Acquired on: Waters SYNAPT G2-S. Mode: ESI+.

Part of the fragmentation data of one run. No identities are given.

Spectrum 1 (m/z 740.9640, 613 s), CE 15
89.061;0.097
133.086;0.104
527.927;0.101
548.338;0.088
685.259;0.099
685.768;0.093
695.601;0.086
701.931;0.102
702.669;0.105
709.451;0.082
710.561;0.151
716.946;0.086
717.630;0.092
722.224;0.101
722.292;0.092
722.780;0.099
728.066;0.090
729.440;0.143
730.069;0.084
730.253;0.099
730.461;0.083
739.442;0.108
739.456;0.086
740.961;1.000

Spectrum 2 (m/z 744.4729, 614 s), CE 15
89.060;0.139
349.209;0.086
482.040;0.078
528.671;0.087
531.075;0.083
548.337;0.183
564.827;0.096
576.367;0.114
602.927;0.117
622.004;0.078
631.382;0.113
651.155;0.081
669.417;0.111
681.263;0.099
683.179;0.086
683.686;0.134
703.439;0.101
706.009;0.128
713.428;0.110
718.023;0.085
729.865;0.079
732.359;0.129
734.451;0.130
734.874;0.080
736.836;0.078
738.285;0.093
744.462;1.000

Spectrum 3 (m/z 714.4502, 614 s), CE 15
271.151;0.338
358.207;0.341
431.259;0.345
458.275;0.345
490.797;0.473
513.988;0.465
548.020;0.356
563.356;0.330
598.019;0.313
605.489;0.614
614.872;0.370
620.378;0.314
622.377;0.486
627.808;0.472
646.202;0.363
655.741;0.501
662.075;0.319
665.178;0.418
668.019;0.359
670.410;0.414
684.192;0.338
685.075;0.385
693.443;0.341
694.415;0.403
695.417;0.492
702.952;0.374
704.898;0.323
714.448;1.000

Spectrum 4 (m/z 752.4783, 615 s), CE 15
89.060;0.184
133.084;0.123
367.230;0.093
479.300;0.133
495.051;0.070
511.580;0.102
530.081;0.076
533.829;0.091
552.076;0.074
586.151;0.105
607.357;0.074
610.878;0.074
618.177;0.070
663.247;0.081
688.190;0.076
690.342;0.088
707.374;0.076
709.422;0.078
716.005;0.088
718.433;0.070
720.662;0.071
721.564;0.083
723.453;0.118
738.219;0.076
742.413;0.076
746.222;0.109
750.899;0.076
752.476;1.000

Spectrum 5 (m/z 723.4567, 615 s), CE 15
89.060;0.101
266.158;0.172
283.184;0.104
383.736;0.139
438.471;0.103
461.273;0.100
481.311;0.094
563.685;0.094
585.875;0.092
637.776;0.092
645.834;0.153
654.192;0.108
656.211;0.117
658.559;0.100
665.394;0.110
681.423;0.153
685.412;0.117
695.031;0.119
695.332;0.092
697.643;0.097
699.299;0.095
709.434;0.109
709.460;0.133
712.045;0.221
712.452;0.105
714.769;0.111
716.033;0.170
723.453;1.000

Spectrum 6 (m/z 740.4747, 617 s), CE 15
89.059;0.488
277.281;0.575
536.465;0.592
540.473;0.566
565.979;0.540
611.478;0.544
614.877;0.652
619.507;0.506
621.645;0.484
651.389;0.894
665.148;0.497
675.183;0.691
680.227;0.579
681.808;0.506
683.170;0.488
695.854;0.471
696.432;0.484
710.890;0.704
710.950;0.592
713.059;0.531
725.300;0.657
729.916;0.635
730.964;0.501
731.952;0.669
733.456;0.476
738.071;0.566
738.965;1.000
740.478;0.556

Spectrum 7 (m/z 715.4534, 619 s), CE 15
417.257;0.119
564.344;0.112
569.356;0.163
572.358;0.162
573.352;0.102
584.528;0.108
636.053;0.104
668.021;0.109
683.223;0.114
685.825;0.237
690.722;0.200
694.984;0.111
695.445;0.104
696.406;0.132
698.896;0.118
700.437;0.111
700.840;0.135
703.434;0.137
703.448;0.382
705.655;0.256
705.841;0.166
706.569;0.099
707.106;0.177
715.444;1.000

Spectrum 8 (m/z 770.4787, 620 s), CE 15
89.059;0.095
538.587;0.081
575.732;0.072
692.539;0.068
703.242;0.111
711.945;0.070
731.208;0.071
732.465;0.077
735.855;0.123
741.285;0.070
741.457;0.075
743.635;0.076
743.962;0.163
745.625;0.068
749.259;0.076
749.456;0.095
751.602;0.087
755.669;0.087
757.090;0.081
758.662;0.081
761.129;0.134
770.470;0.364
770.482;1.000

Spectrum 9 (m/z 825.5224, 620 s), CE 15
361.898;0.250
653.734;0.264
761.857;0.181
766.650;0.209
780.316;0.273
780.607;0.208
788.416;0.216
791.287;0.283
792.639;0.226
793.703;0.240
800.942;0.222
807.214;0.181
807.888;0.283
809.236;0.229
811.248;0.268
811.666;0.200
812.105;0.224
814.918;0.183
819.005;0.262
819.265;0.239
823.519;0.262
823.895;0.233
823.910;0.395
824.005;0.239
825.515;1.000
825.531;0.733

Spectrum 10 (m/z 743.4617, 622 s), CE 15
89.061;0.207
477.268;0.125
532.817;0.145
540.726;0.148
665.406;0.112
695.430;0.120
701.297;0.117
702.598;0.126
705.531;0.131
709.193;0.137
714.775;0.126
719.119;0.128
720.156;0.113
721.147;0.141
721.253;0.172
722.446;0.216
724.838;0.113
725.339;0.120
731.461;0.113
732.439;0.113
732.459;0.113
733.449;0.124
733.587;0.114
733.951;0.223
736.375;0.148
739.034;0.114
741.455;0.152
743.462;1.000

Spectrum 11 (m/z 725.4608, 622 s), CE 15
321.200;0.224
505.854;0.235
552.684;0.344
564.015;0.392
566.170;0.214
581.104;0.239
606.714;0.241
607.357;0.216
633.892;0.361
635.723;0.224
674.025;0.213
679.690;0.251
680.906;0.248
685.240;0.214
692.450;0.239
696.096;0.224
700.029;0.230
707.763;0.289
710.266;0.219
712.051;0.366
712.255;0.210
714.636;0.289
715.773;0.208
723.843;0.375
725.456;1.000

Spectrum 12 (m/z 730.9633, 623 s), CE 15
159.140;0.251
184.074;0.721
431.930;0.231
465.053;0.231
508.818;0.243
547.834;0.273
561.318;0.311
595.120;0.229
658.156;0.345
677.238;0.297
679.441;0.307
679.823;0.325
692.434;0.261
697.300;0.223
701.917;0.222
701.929;0.395
702.442;0.343
704.746;0.229
706.867;0.245
708.014;0.231
719.292;0.241
719.459;0.507
719.956;0.289
730.954;0.684
730.972;1.000

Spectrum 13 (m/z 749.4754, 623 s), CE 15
257.140;0.121
406.920;0.092
465.078;0.105
537.085;0.139
580.016;0.093
589.857;0.122
606.033;0.103
615.398;0.125
636.046;0.115
675.847;0.095
705.427;0.115
709.806;0.095
712.656;0.101
714.864;0.104
726.116;0.122
726.455;0.113
733.960;0.145
734.979;0.109
735.253;0.101
736.073;0.139
736.109;0.096
738.737;0.114
738.859;0.131
740.753;0.098
740.884;0.112
741.456;0.116
745.777;0.104
749.471;1.000

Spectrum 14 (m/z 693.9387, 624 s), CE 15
89.060;0.552
177.113;0.443
374.231;0.419
426.052;0.705
475.300;0.477
505.309;0.431
523.997;0.493
547.843;0.423
550.505;0.618
586.040;0.593
627.385;0.564
639.892;0.833
653.816;0.626
658.234;0.531
666.058;0.433
672.914;0.431
677.653;0.477
680.266;0.427
680.426;0.667
681.223;0.618
682.598;0.431
683.019;0.473
684.966;0.750
685.060;0.415
685.424;0.626
686.046;0.427
687.007;0.705
693.937;1.000

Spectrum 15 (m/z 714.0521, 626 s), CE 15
89.061;0.572
451.264;0.518
475.310;0.464
515.549;0.523
531.666;0.595
533.329;0.608
570.354;0.585
588.611;0.545
612.369;0.468
636.400;0.508
642.903;0.581
659.408;0.713
666.402;0.504
667.828;0.496
671.928;0.464
683.423;0.663
686.993;0.482
687.429;0.653
689.011;0.494
691.089;0.464
691.146;0.567
694.679;0.477
697.447;0.653
702.437;0.613
703.430;0.734
704.109;1.000
708.136;0.671
709.440;0.708

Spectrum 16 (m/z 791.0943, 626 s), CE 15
184.074;0.184
452.274;0.140
721.067;0.123
734.457;0.179
753.076;0.144
753.477;0.139
757.060;0.123
758.484;0.134
765.078;0.124
765.136;0.144
767.475;0.153
770.186;0.122
774.084;0.126
774.262;0.125
777.488;0.148
779.690;0.143
782.488;0.146
787.952;0.120
791.083;0.370
791.101;1.000

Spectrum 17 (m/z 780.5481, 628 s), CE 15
89.061;0.039
146.982;0.070
184.071;0.053
184.076;0.044
533.331;0.032
575.497;0.081
575.508;0.031
576.508;0.041
597.484;0.479
598.479;0.040
598.492;0.110
599.486;0.035
721.463;0.101
721.475;0.288
722.479;0.165
745.410;0.036
753.476;0.040
761.682;0.035
765.479;0.039
780.548;1.000

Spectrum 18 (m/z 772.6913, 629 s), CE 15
343.344;0.696
406.497;0.510
519.317;0.847
559.841;0.618
574.043;0.696
577.360;0.506
674.624;0.539
693.037;0.555
729.607;0.835
750.798;0.593
754.138;0.745
755.966;0.857
756.128;0.601
759.484;0.576
760.815;0.708
761.662;0.630
761.839;0.655
762.276;0.772
763.888;0.609
769.622;0.671
770.485;0.523
770.701;0.749
770.981;1.000

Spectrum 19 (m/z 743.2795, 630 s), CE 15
448.262;0.303
499.988;0.525
528.520;0.324
529.905;0.298
574.023;0.329
583.747;0.329
594.109;0.417
607.368;0.321
651.267;0.321
680.419;0.336
694.444;0.307
697.267;0.362
705.272;0.424
706.244;0.554
719.130;0.330
722.622;0.411
724.026;0.357
724.194;0.870
726.248;0.305
732.468;0.441
733.466;0.318
734.112;0.298
734.591;0.424
735.063;0.298
741.467;0.979
741.622;0.305
741.717;0.447
743.287;1.000

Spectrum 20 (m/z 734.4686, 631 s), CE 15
89.060;0.200
177.113;0.177
518.651;0.210
577.776;0.213
632.399;0.249
646.879;0.174
661.177;0.181
668.428;0.177
672.582;0.237
693.443;0.172
698.844;0.224
705.108;0.182
709.431;0.213
714.032;0.311
716.779;0.239
721.657;0.175
721.946;0.277
722.596;0.195
726.032;0.192
729.584;0.159
730.339;0.195
730.462;0.186
732.949;0.249
734.465;1.000

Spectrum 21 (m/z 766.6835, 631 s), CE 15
89.060;1.000
351.752;0.428
522.113;0.568
607.029;0.595
645.643;0.426
670.808;0.523
733.443;0.436
735.229;0.413
738.478;0.575
741.484;0.496
746.972;0.568
749.211;0.716
752.479;0.700
752.674;0.523
753.290;0.416
753.316;0.496
753.465;0.543
753.479;0.506
754.471;0.461
755.474;0.447
755.960;0.496
756.307;0.485
756.451;0.519
758.564;0.459
759.870;0.424
762.217;0.648
764.849;0.443
765.088;0.890

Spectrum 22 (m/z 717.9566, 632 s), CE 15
89.060;0.733
372.726;0.591
438.521;0.498
513.346;0.524
541.493;0.560
572.556;0.565
593.365;0.693
606.872;0.507
610.965;0.471
619.884;0.591
621.587;0.769
629.553;0.560
653.609;0.511
689.436;0.667
698.155;0.609
703.558;0.640
706.031;0.520
706.436;1.000
706.615;0.489
706.774;0.825
706.943;0.644
707.042;0.774
707.929;0.613
709.271;0.605
709.737;0.484
716.226;0.907
717.959;0.973

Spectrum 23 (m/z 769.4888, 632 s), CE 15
89.063;0.285
184.071;0.370
259.825;0.254
507.980;0.281
525.118;0.212
640.397;0.362
647.903;0.279
650.792;0.208
714.118;0.252
742.167;0.306
742.258;0.212
743.330;0.371
745.319;0.365
752.875;0.240
753.605;0.235
754.630;0.210
755.476;0.296
755.975;0.296
756.087;0.223
756.794;0.248
757.800;0.235
758.559;0.272
760.467;0.308
762.928;0.208
767.801;0.256
767.817;0.217
769.487;1.000

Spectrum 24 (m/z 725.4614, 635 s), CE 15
306.187;0.398
440.939;0.474
449.080;0.373
456.557;0.560
457.033;0.423
461.283;0.424
464.280;0.391
551.891;0.370
579.365;0.416
585.083;0.402
617.059;0.458
643.899;0.448
651.423;0.391
670.730;0.405
674.420;0.458
688.638;0.468
697.434;0.388
703.156;0.518
704.959;0.465
705.679;0.402
708.711;0.388
712.628;0.571
714.119;0.705
714.259;0.367
717.025;0.638
721.138;0.381
723.956;0.725
725.470;1.000

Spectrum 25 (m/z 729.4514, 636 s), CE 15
89.060;0.176
184.076;0.178
458.892;0.137
468.032;0.137
602.529;0.193
607.373;0.158
646.951;0.161
653.980;0.207
665.404;0.146
690.807;0.139
697.638;0.139
704.614;0.261
705.867;0.167
706.425;0.225
707.104;0.141
709.462;0.143
712.647;0.161
713.905;0.179
714.796;0.164
715.061;0.217
715.245;0.206
715.458;0.141
717.655;0.221
717.855;0.141
718.046;0.223
721.683;0.141
723.950;0.148
729.458;1.000

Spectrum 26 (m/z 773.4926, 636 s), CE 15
133.083;0.072
442.142;0.071
487.295;0.095
513.318;0.122
516.076;0.085
583.571;0.082
604.759;0.075
632.994;0.084
640.735;0.090
665.739;0.077
708.950;0.070
717.269;0.070
734.964;0.079
738.633;0.075
746.620;0.101
747.872;0.074
750.572;0.075
758.734;0.100
759.482;0.081
759.724;0.073
761.873;0.075
762.650;0.087
763.141;0.216
768.338;0.121
769.491;0.079
771.235;0.075
773.488;1.000

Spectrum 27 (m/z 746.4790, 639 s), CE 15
89.059;0.828
438.765;0.557
470.291;0.606
495.974;0.472
680.404;0.675
682.437;1.000
689.774;0.458
691.104;0.488
695.239;0.435
707.962;0.484
725.454;0.544
731.006;0.438
732.073;0.435
736.295;0.850
736.609;0.646
736.625;0.465
740.456;0.465
741.658;0.545
744.346;0.572
746.486;0.637

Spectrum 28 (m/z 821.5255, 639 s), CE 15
244.146;0.528
440.672;0.554
504.310;0.590
515.163;0.769
618.613;0.549
628.212;0.672
654.721;0.657
673.606;0.497
704.767;0.636
734.696;0.559
747.524;0.528
757.496;0.513
763.801;0.739
771.781;0.539
784.488;0.631
786.672;0.533
788.313;0.518
788.510;0.688
794.991;0.559
801.888;0.652
805.028;0.749
807.438;0.816
807.509;0.874
808.506;0.508
809.107;1.000
811.255;0.688
815.206;0.508
819.498;0.539

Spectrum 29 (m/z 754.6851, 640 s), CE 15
86.097;0.075
124.999;0.044
184.074;1.000
587.352;0.049

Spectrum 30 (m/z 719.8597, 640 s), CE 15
89.060;0.552
265.164;0.491
301.021;0.496
308.177;0.437
408.445;0.571
425.742;0.544
494.310;0.473
560.100;0.607
597.485;0.737
610.624;0.732
619.188;0.728
630.395;0.429
665.410;0.469
669.706;0.603
679.643;0.442
685.151;0.482
688.231;1.000
688.632;0.433
689.596;0.464
690.279;0.826
695.422;0.496
696.728;0.429
708.655;0.499
709.443;0.701
709.574;0.594
712.261;0.500
718.124;0.473
719.858;0.629

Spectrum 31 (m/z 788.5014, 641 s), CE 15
213.112;0.172
448.273;0.195
471.277;0.186
539.228;0.371
558.019;0.205
608.884;0.217
639.626;0.183
672.809;0.170
691.692;0.179
722.460;0.182
728.792;0.210
731.211;0.254
733.857;0.261
741.271;0.170
756.087;0.245
760.741;0.181
762.814;0.272
765.492;0.206
769.489;0.168
770.980;0.280
776.264;0.168
776.478;0.174
777.487;0.210
777.640;0.238
786.245;0.230
788.490;1.000

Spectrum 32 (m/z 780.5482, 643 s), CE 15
146.981;0.102
184.073;0.076
411.253;0.050
575.498;0.178
580.352;0.036
591.710;0.036
597.486;0.425
598.483;0.100
598.497;0.041
621.979;0.036
669.276;0.038
721.476;0.287
722.477;0.110
723.482;0.038
732.596;0.034
735.636;0.032
748.988;0.036
753.631;0.034
756.795;0.035
761.972;0.031
767.550;0.042
768.074;0.037
774.633;0.045
780.549;1.000

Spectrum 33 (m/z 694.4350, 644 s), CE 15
89.060;0.139
145.122;0.132
403.228;0.176
410.930;0.124
440.946;0.196
443.750;0.122
529.074;0.129
578.363;0.185
584.613;0.180
595.360;0.153
623.590;0.124
626.993;0.242
650.415;0.136
653.408;0.344
659.411;0.364
660.087;0.184
662.294;0.136
664.927;0.129
665.081;0.169
670.571;0.151
679.442;0.144
679.816;0.167
682.830;0.127
685.407;0.141
689.022;0.381
689.894;0.203
691.413;0.176
694.440;1.000

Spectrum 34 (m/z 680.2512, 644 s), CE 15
89.058;0.263
193.128;0.286
394.237;0.538
423.247;0.279
441.272;0.355
456.269;0.332
488.314;0.266
508.315;0.273
515.115;0.372
566.250;0.256
568.666;0.322
583.373;0.326
596.874;0.445
607.147;0.322
611.377;0.459
617.626;0.346
622.366;0.391
631.644;0.286
648.386;0.269
650.905;1.000
656.465;0.455
667.589;0.276
669.983;0.306
671.083;0.332
671.979;0.319
672.455;0.302
672.706;0.339

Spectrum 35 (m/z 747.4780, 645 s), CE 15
89.061;0.105
283.114;0.109
480.455;0.077
508.328;0.104
543.341;0.111
548.344;0.081
613.400;0.078
622.707;0.084
632.727;0.136
677.818;0.102
682.434;0.131
692.434;0.081
716.451;0.226
716.612;0.103
717.443;0.076
717.849;0.081
725.898;0.085
726.971;0.142
737.450;0.172
738.605;0.229
739.136;0.125
742.754;0.080
744.565;0.104
745.631;0.123
747.471;1.000

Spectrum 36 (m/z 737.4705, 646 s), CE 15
89.060;0.387
303.181;0.262
548.596;0.236
588.973;0.217
661.245;0.213
661.427;0.239
666.198;0.208
696.427;0.200
699.436;0.224
702.286;0.301
709.767;0.204
716.112;0.208
716.462;0.223
720.238;0.228
723.815;0.415
723.865;0.204
724.252;0.223
725.468;0.228
725.963;0.223
726.466;0.200
727.464;0.235
728.447;0.262
728.609;0.202
728.879;0.245
730.172;0.380
735.740;0.284
737.461;1.000
737.479;0.431

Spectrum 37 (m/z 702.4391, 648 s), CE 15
133.085;0.524
484.087;0.388
505.512;0.391
527.098;0.675
527.573;0.531
577.157;0.589
591.880;0.356
599.026;0.409
621.395;0.574
633.881;0.366
635.395;0.347
646.012;0.416
646.907;0.366
648.062;0.395
657.615;0.381
657.909;0.427
660.912;0.406
671.212;0.452
672.922;0.463
677.766;0.438
680.547;0.424
681.069;0.495
688.643;0.460
691.234;0.459
694.436;0.697
695.102;0.704
699.983;0.578
702.446;1.000

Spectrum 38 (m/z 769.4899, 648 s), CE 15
133.085;0.206
304.978;0.258
482.276;0.229
529.333;0.245
572.346;0.339
572.433;0.213
577.018;0.238
583.623;0.237
638.805;0.191
653.990;0.193
675.223;0.213
677.831;0.219
694.616;0.231
697.408;0.237
700.371;0.246
713.459;0.193
720.843;0.239
730.966;0.394
735.658;0.282
744.126;0.250
749.172;0.199
750.267;0.201
758.291;0.388
758.610;0.219
759.471;0.223
760.973;0.270
767.481;0.557
769.488;1.000

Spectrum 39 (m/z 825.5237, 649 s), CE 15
478.298;0.188
529.662;0.228
602.623;0.262
633.661;0.209
637.116;0.168
692.967;0.166
701.922;0.164
731.636;0.230
743.949;0.266
746.492;0.149
758.170;0.219
770.502;0.151
775.622;0.279
775.985;0.153
776.819;0.232
779.900;0.171
785.252;0.153
785.492;0.190
788.098;0.164
792.321;0.151
796.682;0.194
799.817;0.192
807.375;0.181
811.006;0.149
811.765;0.215
814.304;0.158
814.713;0.162
825.530;1.000

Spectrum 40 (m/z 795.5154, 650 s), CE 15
184.074;0.482
371.239;0.434
563.335;0.658
596.159;0.533
607.041;0.349
614.706;0.349
630.793;0.434
671.395;0.460
679.367;0.349
689.652;0.346
711.384;0.353
721.054;0.452
736.061;0.449
737.444;0.934
738.445;0.837
744.308;0.555
759.272;0.966
764.677;0.949
767.993;0.489
770.312;1.000
772.056;0.382
778.245;0.357
779.086;0.559
786.644;0.412
786.891;0.371
791.308;0.562
793.486;0.463
795.511;0.823

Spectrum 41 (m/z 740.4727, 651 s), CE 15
329.192;0.641
436.776;0.407
498.793;0.445
512.889;0.464
522.321;0.512
536.528;0.579
565.302;0.632
566.370;0.416
573.076;0.565
583.188;0.426
587.866;0.436
628.142;0.407
664.411;0.521
697.434;0.407
701.464;0.397
708.388;0.454
713.439;0.421
714.438;1.000
718.017;0.531
723.445;0.513
724.176;0.445
727.266;0.445
729.288;0.588
729.645;0.416
730.074;0.416
732.076;0.603

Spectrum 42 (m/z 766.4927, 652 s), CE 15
403.230;0.497
489.048;0.513
499.297;0.652
502.013;0.508
516.056;0.543
516.068;0.524
520.799;0.530
526.814;0.524
528.818;0.924
567.685;0.535
598.376;0.556
618.590;0.551
631.908;0.595
685.430;0.486
707.020;0.719
708.259;0.714
714.349;0.551
716.957;0.589
723.938;0.621
729.665;0.740
754.119;0.470
755.871;0.556
758.698;0.551
758.976;0.740
759.428;0.470
763.324;0.611
764.981;0.621
766.493;1.000

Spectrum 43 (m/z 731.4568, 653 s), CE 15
313.683;0.252
371.888;0.177
425.241;0.166
522.575;0.262
527.912;0.215
532.666;0.195
534.071;0.210
560.592;0.183
574.350;0.250
576.376;0.300
599.216;0.214
599.867;0.158
614.119;0.175
617.671;0.277
636.392;0.198
667.402;0.184
680.106;0.168
711.450;0.169
712.243;0.362
713.742;0.325
719.341;0.187
719.435;0.166
719.951;0.177
720.839;0.229
721.054;0.191
721.791;0.225
729.667;0.206
731.457;1.000

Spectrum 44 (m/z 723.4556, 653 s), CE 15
199.094;0.230
421.911;0.270
452.774;0.235
480.301;0.362
483.135;0.230
515.570;0.255
533.936;0.255
534.644;0.322
563.346;0.245
566.556;0.245
572.030;0.230
583.190;0.305
584.622;0.275
592.949;0.385
595.355;0.242
604.173;0.257
629.389;0.232
641.730;0.255
673.425;0.285
680.398;0.232
685.247;0.557
687.925;0.280
700.077;0.240
709.254;0.247
711.654;0.320
715.805;0.287
723.450;0.921
723.463;1.000

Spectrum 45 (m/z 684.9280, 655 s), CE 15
177.110;0.234
373.224;0.205
374.401;0.271
417.918;0.239
445.279;0.207
494.304;0.212
541.893;0.284
549.868;0.263
567.342;0.284
572.848;0.218
587.028;0.231
595.368;0.229
596.164;0.253
600.695;0.247
618.720;0.559
620.837;0.434
620.990;0.247
631.398;0.242
642.074;0.205
650.615;0.231
665.327;0.218
670.574;0.356
671.018;0.205
671.036;0.245
675.704;0.314
677.596;0.282
684.921;0.981
684.937;1.000

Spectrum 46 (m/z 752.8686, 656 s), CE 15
416.995;0.414
592.603;0.401
620.636;0.375
629.635;0.356
645.906;0.422
651.351;0.379
679.770;0.633
688.215;0.392
690.429;0.390
691.691;0.418
708.058;0.448
709.444;0.806
711.939;0.396
719.885;0.569
728.624;0.362
730.725;0.573
735.461;0.353
736.470;0.616
740.869;0.392
741.462;1.000
741.604;0.366
743.447;0.995
744.738;0.560
745.983;0.379
747.804;0.560
751.339;0.371
752.873;0.808

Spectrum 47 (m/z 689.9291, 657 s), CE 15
263.177;0.538
372.902;0.495
391.440;0.681
431.261;0.670
431.926;0.505
453.764;0.555
519.322;0.676
547.720;0.703
568.657;0.566
606.167;0.637
642.205;0.879
643.421;0.489
652.544;0.495
657.002;0.670
658.408;0.654
659.742;0.549
660.411;0.588
662.603;0.571
663.408;0.566
665.828;0.538
670.249;0.522
678.257;0.906
680.179;0.549
680.265;1.000
681.419;0.840
681.853;0.528
686.901;0.538
687.926;0.549

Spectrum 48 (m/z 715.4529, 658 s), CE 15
427.424;0.193
467.949;0.231
517.521;0.191
541.835;0.200
546.933;0.240
547.024;0.207
565.624;0.204
570.311;0.320
584.619;0.278
598.163;0.200
640.779;0.218
642.293;0.265
648.893;0.196
653.404;0.218
667.928;0.460
668.403;0.296
670.817;0.225
672.135;0.347
683.235;0.209
687.182;0.249
687.838;0.271
688.827;0.305
690.065;0.198
704.436;0.213
706.959;0.193
713.942;0.300
715.449;0.794
715.462;1.000

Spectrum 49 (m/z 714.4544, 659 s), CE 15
453.261;0.804
471.711;0.710
548.348;0.486
573.678;0.473
591.384;0.469
604.153;0.437
625.732;0.638
651.404;0.424
658.916;0.714
664.925;0.763
671.981;0.545
675.868;0.491
676.226;0.433
680.423;0.455
681.996;0.651
682.828;0.442
684.763;0.567
691.279;0.473
692.720;0.500
695.151;0.545
698.181;0.710
702.101;0.596
702.602;0.513
703.446;0.594
704.343;0.643
704.597;0.433
710.447;0.524
714.462;1.000

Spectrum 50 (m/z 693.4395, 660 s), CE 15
59.049;0.239
369.871;0.245
390.034;0.242
439.509;0.394
455.286;0.307
527.816;0.245
535.062;0.298
548.761;0.419
560.924;0.385
563.745;0.273
581.864;0.297
581.872;0.248
624.529;0.270
633.403;0.270
636.979;0.290
645.720;0.270
660.378;0.346
663.073;0.580
667.547;0.245
675.101;0.363
675.189;0.248
682.226;0.542
682.427;0.332
682.824;0.295
685.263;0.307
685.564;0.290
691.936;0.343
693.432;1.000

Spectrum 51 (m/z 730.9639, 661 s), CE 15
89.061;0.391
177.115;0.417
427.254;0.478
486.322;0.378
523.333;0.409
581.362;0.439
589.846;0.430
598.374;0.496
601.769;0.409
611.112;0.396
618.987;0.448
625.524;0.435
655.415;0.391
665.424;0.456
665.897;0.552
701.597;0.726
707.158;0.430
707.578;0.426
711.905;0.535
713.159;0.391
716.231;0.674
718.229;0.508
718.964;0.548
719.284;1.000
722.620;0.413
722.781;0.535
724.870;0.404
730.971;0.424
